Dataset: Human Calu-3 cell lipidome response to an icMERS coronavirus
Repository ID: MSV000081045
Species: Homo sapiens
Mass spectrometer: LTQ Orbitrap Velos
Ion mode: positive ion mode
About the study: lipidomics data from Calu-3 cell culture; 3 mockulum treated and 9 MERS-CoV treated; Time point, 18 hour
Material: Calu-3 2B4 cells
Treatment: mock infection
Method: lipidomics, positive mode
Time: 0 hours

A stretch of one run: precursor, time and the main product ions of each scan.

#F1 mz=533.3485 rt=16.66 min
s, above 33% of base peak: 194.9288	515.3896
m, 8-33%: 409.3628	473.4713	477.3157	516.4360	524.9758
w, below 8%: 361.2462	402.9292	421.3219	474.4284	475.3731	497.4604	524.2974

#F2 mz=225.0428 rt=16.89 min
s, above 33% of base peak: 207.1255
m, 8-33%: 123.1259	179.1116	183.1000	189.1670	208.9881
w, below 8%: 95.1060	109.1072	125.0671	137.1564	165.1319	169.1605	182.2045	197.0743

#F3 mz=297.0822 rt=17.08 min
s, above 33% of base peak: 261.2436	279.2264	280.9793
m, 8-33%: 137.0469	151.0840	193.1787	219.1327
w, below 8%: 97.1352	175.1528	177.1408	179.1664	191.1431	233.1946	251.2366

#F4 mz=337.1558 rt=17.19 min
s, above 33% of base peak: 319.3254
m, 8-33%: 279.3029	301.2712
w, below 8%: 123.0805	135.1248	215.0630	221.0832	223.2547	245.2691	249.2483	277.2289	281.2568	291.2864	295.2773

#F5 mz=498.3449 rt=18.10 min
s, above 33% of base peak: 184.0734	185.0771
m, 8-33%: 186.0778
w, below 8%: 104.1069

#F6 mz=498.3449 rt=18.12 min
s, above 33% of base peak: 183.9819	480.3584
m, 8-33%: 184.9854	185.9924
w, below 8%: 478.3858	481.3619

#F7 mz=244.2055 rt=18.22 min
s, above 33% of base peak: 158.1870	170.1733	185.1880	227.2352
m, 8-33%: 107.0606	139.1832	160.0225	173.0983	185.9143	188.1401	191.1648	208.1928	217.2690	224.9521

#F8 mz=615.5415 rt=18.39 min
s, above 33% of base peak: 503.4776
m, 8-33%: 476.4641	502.5137	504.4678
w, below 8%: 140.0657	364.3888	460.4532	475.4566	477.4841	557.4064	597.5001	598.5787

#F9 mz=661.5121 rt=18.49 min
s, above 33% of base peak: 474.4412	508.4818	522.5480	549.4796
m, 8-33%: 140.0812	492.6021	543.5950	548.6309	556.6103	559.6398	603.4192	614.7405	629.6084	643.6044

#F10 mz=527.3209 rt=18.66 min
s, above 33% of base peak: 191.1433
m, 8-33%: 135.0807
w, below 8%: 106.0499	133.0859	149.0966	163.1497	342.3065	484.2536

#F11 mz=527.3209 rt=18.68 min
s, above 33% of base peak: 191.0813	398.2316	454.2355	509.4130	510.3666
m, 8-33%: 342.3180	466.5277	469.3385	484.3497
w, below 8%: 392.9357	422.4178	452.8112	480.9667	483.2153

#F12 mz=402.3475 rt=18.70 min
s, above 33% of base peak: 342.2741	343.2606
m, 8-33%: 85.0236	241.1619	283.2372	341.2757	384.3342	385.2495
w, below 8%: 86.0081	239.2345	240.2127	347.2075	366.3829	393.2819

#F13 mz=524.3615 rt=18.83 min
s, above 33% of base peak: 184.0733	185.0770
m, 8-33%: 186.0777
w, below 8%: 104.1068

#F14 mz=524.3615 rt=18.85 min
s, above 33% of base peak: 184.0436	185.0447	506.4466
m, 8-33%: 186.0536
w, below 8%: 339.3257	504.4648

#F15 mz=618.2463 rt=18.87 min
s, above 33% of base peak: 225.9463	478.4018	504.5018	505.4691	600.2698
m, 8-33%: 305.9784	462.5119	463.5526	476.5840	477.5298	503.4615	506.5603	558.4141	601.5372

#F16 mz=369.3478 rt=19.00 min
s, above 33% of base peak: 106.0861	327.0775
m, 8-33%: 107.0894	149.0602	308.2662	351.3062
w, below 8%: 109.1003	121.9212	193.0259	195.0367	212.0084	317.7796	327.2934	339.7747

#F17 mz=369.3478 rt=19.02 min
s, above 33% of base peak: 309.3303	327.3229	351.2837
m, 8-33%: 88.0646	106.0846	247.2319	285.1995	308.3322	311.3604	313.3265	323.3146	352.3019
w, below 8%: 281.3281	324.3602

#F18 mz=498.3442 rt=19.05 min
s, above 33% of base peak: 183.9907	479.4116	480.3750
m, 8-33%: 104.0171	184.9833
w, below 8%: 105.0244	185.9709	478.4004

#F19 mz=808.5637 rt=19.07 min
s, above 33% of base peak: 544.4703	614.6179	705.1627	790.6270	791.3881
m, 8-33%: 609.4647	622.4418	623.6617	724.3957	748.4160	749.6489	750.5298	764.3234	773.6052

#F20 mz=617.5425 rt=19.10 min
s, above 33% of base peak: 503.5319	504.5109	505.5071
m, 8-33%: 226.0011	476.5167	477.5010	478.4606	502.5135	600.4683
w, below 8%: 140.0473	461.5046	462.4856	463.5178	599.7935

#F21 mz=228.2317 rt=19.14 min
s, above 33% of base peak: 128.0306	210.1798	211.1646
m, 8-33%: 88.1150	142.0928	153.1703	155.1639	156.1495	170.1984	175.1773	187.1924	193.1921
w, below 8%: 168.1017	181.0730

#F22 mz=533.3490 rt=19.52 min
s, above 33% of base peak: 472.4059	473.4125	474.3986	477.2605	487.1655	515.4368	516.3702	524.9595
m, 8-33%: 313.3069	451.2753	457.5126	475.5223	497.5444	514.5685

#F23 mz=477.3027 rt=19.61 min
s, above 33% of base peak: 434.2361
m, 8-33%: 364.1763	365.1782	416.2259	433.2323
w, below 8%: 120.9662	308.1124	309.1146	314.2753	363.1772	421.2417

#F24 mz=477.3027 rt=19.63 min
s, above 33% of base peak: 420.3322	421.2960
m, 8-33%: 365.2097	416.2981	419.3248	434.2951
w, below 8%: 364.2419	415.3369	433.3173	459.4172	460.3836

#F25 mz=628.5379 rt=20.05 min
s, above 33% of base peak: 583.5173
m, 8-33%: 460.4126	628.5385
w, below 8%: 473.3833

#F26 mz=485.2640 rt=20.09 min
s, above 33% of base peak: 133.0184	146.9446	351.1961
m, 8-33%: 168.9964	333.2657	335.3021	339.3492	361.3544	441.3484	467.3927
w, below 8%: 139.0372	285.2528	426.9583	468.4010

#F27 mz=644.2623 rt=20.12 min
s, above 33% of base peak: 104.1069	226.0148	288.9785	305.9808	483.2484	504.3462
m, 8-33%: 102.0911	146.9822	166.9402	206.0553	227.2011	228.2041	242.9119	644.2591

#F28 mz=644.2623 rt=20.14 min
s, above 33% of base peak: 626.3050
m, 8-33%: 225.9657	504.4285
w, below 8%: 227.0682	305.9877	346.0133	505.3323	524.3713	532.2873	586.3790	608.3672	627.5420

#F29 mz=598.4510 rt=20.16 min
s, above 33% of base peak: 581.4819
m, 8-33%: 255.1790	580.4915
w, below 8%: 184.0532	387.4260	460.4339	537.7144	538.5941	540.3821	541.5038	563.5490	567.8876	582.4371	590.6432

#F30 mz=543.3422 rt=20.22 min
s, above 33% of base peak: 485.3262	525.3439	526.2930	543.3447
m, 8-33%: 215.0558	283.2038	466.5706	482.4091	483.4073	484.5289	500.2538	512.6959	524.3744	534.9543

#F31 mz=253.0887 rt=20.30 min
s, above 33% of base peak: 195.0801	211.0120	235.1744
m, 8-33%: 59.0676	95.0176	109.0855	137.0872	151.1321	165.2026	183.1718	193.0516	196.1843	217.2695	236.2189

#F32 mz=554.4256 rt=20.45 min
s, above 33% of base peak: 537.4669
m, 8-33%: 255.1929	536.4753
w, below 8%: 283.3015	421.2561	494.5758	496.3142	497.3211	510.0443	518.2096	519.4283

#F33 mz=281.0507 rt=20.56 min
s, above 33% of base peak: 263.2206	264.2345
m, 8-33%: 245.2419	246.2282
w, below 8%: 123.1145	137.1144	151.1316	165.1365	193.2091	196.0484	207.1272	221.1281	223.2004	262.2427

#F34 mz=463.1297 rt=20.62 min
s, above 33% of base peak: 419.3168	420.3214	444.4128	445.4231
m, 8-33%: 193.0787	308.3129	309.3519	333.2005	363.1786	389.2727	403.3770	405.4484	427.4001	446.3010

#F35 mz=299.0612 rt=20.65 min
s, above 33% of base peak: 95.0857	109.1016	123.1166	201.1274	243.1356	243.1754	256.2640	280.3007	281.2669

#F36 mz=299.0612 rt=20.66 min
s, above 33% of base peak: 281.3282	283.0551
m, 8-33%: 215.2075	239.2784	243.2637	253.3196	263.2550	270.3122	271.2512	280.3412	282.1901
w, below 8%: 199.0634	225.1801	241.1187

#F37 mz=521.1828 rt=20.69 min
s, above 33% of base peak: 461.2668	503.5075	504.3036
m, 8-33%: 184.1197	376.3829	433.4861	459.5566	462.5351	463.4253	477.4083	485.4543	489.3909	502.8207	512.9597

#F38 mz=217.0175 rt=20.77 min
s, above 33% of base peak: 155.0676	157.1515	173.0617	175.9433	199.0827
m, 8-33%: 158.0003	160.9543	175.1871
w, below 8%: 105.0173	114.1418	129.1586	134.9930	158.9898	189.1160

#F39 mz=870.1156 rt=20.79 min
s, above 33% of base peak: 340.0049
m, 8-33%: 207.9985	769.4734
w, below 8%: 139.0749	496.0823	514.0947

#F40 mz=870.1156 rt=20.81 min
s, above 33% of base peak: 496.1418	514.1186
m, 8-33%: 340.0064	769.5921	853.3372
w, below 8%: 495.5209	586.2203	662.7833	684.9263	685.8456	784.9018	851.4727	852.6976

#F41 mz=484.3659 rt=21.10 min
s, above 33% of base peak: 104.0807	105.0453
m, 8-33%: 466.4001	467.4687
w, below 8%: 106.1110	424.3826	425.4656	426.4382	465.3405	476.1548

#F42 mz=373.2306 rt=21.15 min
s, above 33% of base peak: 357.1415
m, 8-33%: 283.2592	355.3061
w, below 8%: 284.2956	315.2003	356.2282

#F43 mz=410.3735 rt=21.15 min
s, above 33% of base peak: 350.3055
m, 8-33%: 130.0862	148.0969
w, below 8%: 139.0543	172.8038	268.1679	268.7686	307.2641	339.3938	343.6799	375.3234	380.3250	392.3293	402.8498

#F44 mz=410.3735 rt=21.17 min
s, above 33% of base peak: 350.3552	369.1084	392.3644
m, 8-33%: 217.0395	351.1230	352.2846	393.3634
w, below 8%: 130.0768	148.0368	333.3470	336.3152	337.3780	353.1881	365.3737

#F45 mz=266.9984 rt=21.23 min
s, above 33% of base peak: 249.2042
m, 8-33%: 80.9990	95.0720	97.1211	109.0580	111.0979	123.1346	151.1007	169.0385	179.1662	207.1777	221.2294	231.2102	248.2089

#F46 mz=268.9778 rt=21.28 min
s, above 33% of base peak: 233.2076	251.2145
m, 8-33%: 123.0687	137.1427	237.1919
w, below 8%: 109.1036	111.0609	143.1196	171.1321	186.9684	209.2473	223.2731	250.3104	252.2747

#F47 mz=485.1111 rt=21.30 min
s, above 33% of base peak: 104.0662	467.5244	468.4095	469.3461
m, 8-33%: 105.1231	133.1516	280.1567	352.2213	412.2926	423.2383	426.1822	428.3713	450.4601	477.7751

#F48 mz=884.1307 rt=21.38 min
s, above 33% of base peak: 510.1047
m, 8-33%: 339.9783	528.1022	866.9958
w, below 8%: 482.1636

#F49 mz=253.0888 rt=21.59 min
s, above 33% of base peak: 195.0800	211.0173	235.1934
m, 8-33%: 59.0353	95.0825	97.0697	109.0759	123.1466	138.1522	151.1349	193.0327	197.2412	207.1868	217.1857

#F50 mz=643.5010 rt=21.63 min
s, above 33% of base peak: 531.3767	643.5021
m, 8-33%: 445.3164	489.3789	557.4410
w, below 8%: 377.2542	378.2616	475.3146	501.3787	514.3868	571.4566	587.4407

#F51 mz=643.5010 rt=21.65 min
s, above 33% of base peak: 531.4479
m, 8-33%: 445.3778	557.5292
w, below 8%: 377.2758	378.2849	475.3839	489.4613	501.4583	613.5817

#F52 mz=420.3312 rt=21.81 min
s, above 33% of base peak: 266.2845
m, 8-33%: 171.1382

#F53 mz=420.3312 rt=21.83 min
s, above 33% of base peak: 171.1257	266.3178	403.3138

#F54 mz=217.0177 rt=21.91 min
s, above 33% of base peak: 155.0633	157.0318	175.9806	199.1390
m, 8-33%: 133.1159	173.1101	189.1660
w, below 8%: 110.8849	115.0291	119.0075	135.0561	159.0129	160.9572	175.0803

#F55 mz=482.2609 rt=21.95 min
s, above 33% of base peak: 421.2522
m, 8-33%: 104.0365	167.9053
w, below 8%: 422.1905	464.3739	465.4145

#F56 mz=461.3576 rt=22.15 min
s, above 33% of base peak: 419.2512	461.3630
m, 8-33%: 401.2447	418.2437
w, below 8%: 115.1327	205.9198	210.0811	218.2408	443.3515	444.3501

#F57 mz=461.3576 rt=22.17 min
s, above 33% of base peak: 401.3777	419.2789	444.4131	445.2065
m, 8-33%: 377.3615	404.2769	405.3638	417.4364	418.3398	427.2979	443.5107
w, below 8%: 403.2248	420.2755	426.2349

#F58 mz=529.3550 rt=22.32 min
s, above 33% of base peak: 408.3929
m, 8-33%: 122.0083
w, below 8%: 447.3974	470.3545	511.3783	512.3348

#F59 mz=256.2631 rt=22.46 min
s, above 33% of base peak: 196.0764	238.1841	239.1367
m, 8-33%: 102.1154	111.1469	123.0595	139.0290	157.1428	182.1134	214.1673
w, below 8%: 113.1283	170.0525	195.1607	215.1165

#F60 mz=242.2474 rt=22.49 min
s, above 33% of base peak: 224.1933	225.1997
m, 8-33%: 182.1403	183.0521	186.0770	200.1464	201.0833	207.1731
w, below 8%: 142.1155	145.0821	159.0620	160.0151	169.1099	187.1216

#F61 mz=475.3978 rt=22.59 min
s, above 33% of base peak: 363.2772
m, 8-33%: 321.2737	364.3072	460.4140
w, below 8%: 209.0868	322.3055	376.2491	403.3945	419.2874	457.3559	461.4387

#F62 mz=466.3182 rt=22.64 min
s, above 33% of base peak: 292.3001	293.3038	294.3071	312.3174	448.3098	466.3200
m, 8-33%: 310.3104	311.3142	392.2838	447.3080
w, below 8%: 227.2006	390.2779	391.2801	446.3020

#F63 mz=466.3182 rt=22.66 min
s, above 33% of base peak: 448.3238
m, 8-33%: 312.2973	447.3716
w, below 8%: 294.3465	310.3322	311.3200	403.3376	423.3207	446.3264	449.2851

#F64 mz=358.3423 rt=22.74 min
s, above 33% of base peak: 284.2954	340.3564
m, 8-33%: 236.1380	241.0706	302.2060	312.3354	315.9442	316.7318

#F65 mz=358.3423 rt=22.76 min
s, above 33% of base peak: 340.2957	341.3452	358.3374
m, 8-33%: 156.1068	270.0886	284.3495	297.3557	298.3372	299.2672	302.2748	303.2097	312.3735	323.2401
w, below 8%: 204.1920

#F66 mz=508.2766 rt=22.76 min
s, above 33% of base peak: 104.1069	447.2252
m, 8-33%: 167.9800	184.0734	508.2775
w, below 8%: 124.9999	465.2358

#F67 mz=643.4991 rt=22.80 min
s, above 33% of base peak: 490.4022	531.3830	557.4824
m, 8-33%: 378.2466	445.3589	475.3312	501.5119	587.4213	613.5483	625.5416
w, below 8%: 460.5221	488.3887	489.5532	516.4315

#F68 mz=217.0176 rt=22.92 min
s, above 33% of base peak: 155.0813	156.9475	173.0385	175.9514	199.0715
m, 8-33%: 115.0154	147.0840	157.9796	175.0420	194.0005	199.9866
w, below 8%: 95.0977	114.1189	161.1595

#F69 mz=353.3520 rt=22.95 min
s, above 33% of base peak: 326.3531	335.2802
m, 8-33%: 293.1985	297.2486	307.3167	336.3251
w, below 8%: 123.1229	125.1240	191.1433	193.2018	209.1577	308.3124	312.3084	317.3274

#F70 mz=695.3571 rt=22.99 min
s, above 33% of base peak: 635.6642	637.6193	677.5625	678.6558
m, 8-33%: 509.3834	546.4819	571.5367	590.0805	597.4887	605.3978	611.4849	652.3115	658.8451	686.8007

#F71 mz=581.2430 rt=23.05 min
s, above 33% of base peak: 337.0243	393.0870	469.1177	525.1804	581.2435
m, 8-33%: 147.1171	239.0471
w, below 8%: 141.0701	163.0158	189.1640	227.0473	283.1100	295.1098	413.0551

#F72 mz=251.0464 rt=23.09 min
s, above 33% of base peak: 233.1403
m, 8-33%: 123.0947	125.0514	167.0540	174.8748	191.1464	193.1612	215.2109
w, below 8%: 135.1375	149.1012	165.1900	177.1303	209.1855	234.1210

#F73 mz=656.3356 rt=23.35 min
s, above 33% of base peak: 639.4332
m, 8-33%: 638.5234
w, below 8%: 496.5412	515.5155	517.3793	571.0179	596.5226	597.6271	598.5066	611.6151	637.7206

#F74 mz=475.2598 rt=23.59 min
s, above 33% of base peak: 345.1253	363.1361	401.1879	419.1986
m, 8-33%: 289.0626	307.0732
w, below 8%: 100.1119	363.2762	376.2598	431.2536	475.2594

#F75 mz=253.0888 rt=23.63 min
s, above 33% of base peak: 193.0541	195.0464	211.0323	235.2088
m, 8-33%: 58.9896	137.0736	151.1205	196.1590	207.1808	217.2353
w, below 8%: 111.0800	123.1169	165.0843	169.0056

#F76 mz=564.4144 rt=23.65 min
s, above 33% of base peak: 480.4668	508.4567
m, 8-33%: 481.4469	509.4570	546.4514
w, below 8%: 547.4217

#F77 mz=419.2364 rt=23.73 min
s, above 33% of base peak: 116.9767	221.0798	297.1287
m, 8-33%: 193.0434	219.0589	401.3451
w, below 8%: 166.9394	181.0608	275.2301	323.1772	341.2952	363.3196	383.2998

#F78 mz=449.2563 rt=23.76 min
s, above 33% of base peak: 324.8801	336.2626	337.2650	347.2903	350.3058	375.3223	389.3396	431.3529
m, 8-33%: 97.0481	192.1932	217.1253	218.0654	228.8446	339.2822

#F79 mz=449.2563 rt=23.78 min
s, above 33% of base peak: 389.3484	431.2953
m, 8-33%: 336.2844	375.3758	391.2840	393.3555	413.4137
w, below 8%: 124.9233	319.1749	337.3046	347.4296	371.1832	405.4347	432.3043

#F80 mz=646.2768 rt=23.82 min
s, above 33% of base peak: 534.4128
m, 8-33%: 475.4442	492.3896	541.5096	599.5368	628.2799	631.4999
w, below 8%: 225.9714	380.3674	487.4515	506.4546	518.5723	574.5635

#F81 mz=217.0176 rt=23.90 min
s, above 33% of base peak: 155.0444	157.0673	173.1309	176.0198	199.1558
m, 8-33%: 135.0993	158.0171	175.1573	189.2127
w, below 8%: 95.0979	133.1616	147.1896	159.1407	173.8604

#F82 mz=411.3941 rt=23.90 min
s, above 33% of base peak: 217.0180
m, 8-33%: 140.1437	141.1467	327.0778
w, below 8%: 95.0854	99.0912	128.9543	145.0172	243.2699	250.1487	326.6886

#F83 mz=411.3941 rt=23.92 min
s, above 33% of base peak: 216.9648	393.3618	394.4442
m, 8-33%: 299.2551	337.1734	351.3157	369.3162
w, below 8%: 99.0459	140.1760	265.2845	355.2853	365.4377	375.3623	379.3804

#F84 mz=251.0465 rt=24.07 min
s, above 33% of base peak: 233.1601
m, 8-33%: 123.0291	191.0644
w, below 8%: 97.0375	109.0852	137.1133	149.0643	163.1952	167.1818	175.0253	177.1200	179.2269	209.1380	215.1115

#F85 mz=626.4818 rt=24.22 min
s, above 33% of base peak: 283.2420	609.4735
m, 8-33%: 608.2914
w, below 8%: 514.4680	565.2772	566.2803	590.3626	591.4146

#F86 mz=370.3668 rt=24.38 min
s, above 33% of base peak: 195.0363
m, 8-33%: 116.9681	352.3579	370.3692
w, below 8%: 106.0862	118.9838	159.0154	268.9499	310.9968	329.0084	353.0433

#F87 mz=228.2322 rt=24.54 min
s, above 33% of base peak: 167.9991	193.1401	210.1348	211.0534
m, 8-33%: 88.1030	115.9506	123.1207	128.0983	147.0283	170.2069	175.1878
w, below 8%: 97.9008	172.1973	185.0085

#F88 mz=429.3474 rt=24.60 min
s, above 33% of base peak: 311.3204	319.0151	341.0130	369.3510	373.4000	411.3716	412.3405
m, 8-33%: 208.9208	327.1944	342.0756	370.3987	371.1338	387.4774	413.3268

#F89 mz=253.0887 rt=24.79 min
s, above 33% of base peak: 192.9606	195.0404	211.0490	235.1654
m, 8-33%: 59.0620	138.0670	179.2328	196.2299	207.1151	217.1071	236.1012
w, below 8%: 95.1329	123.0947	193.9421

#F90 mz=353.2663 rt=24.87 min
s, above 33% of base peak: 109.0601	123.0221	151.0277	193.1534	317.3232	335.3376
m, 8-33%: 95.0916	97.1135	136.9952	149.0303	165.0957	191.1226	293.2248	336.2858

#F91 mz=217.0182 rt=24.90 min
s, above 33% of base peak: 154.9964	157.0214	172.9705	175.9799	199.1349
m, 8-33%: 175.0238
w, below 8%: 95.0175	111.0590	114.9672	133.1258	143.0743	158.0864	161.0251	189.2103
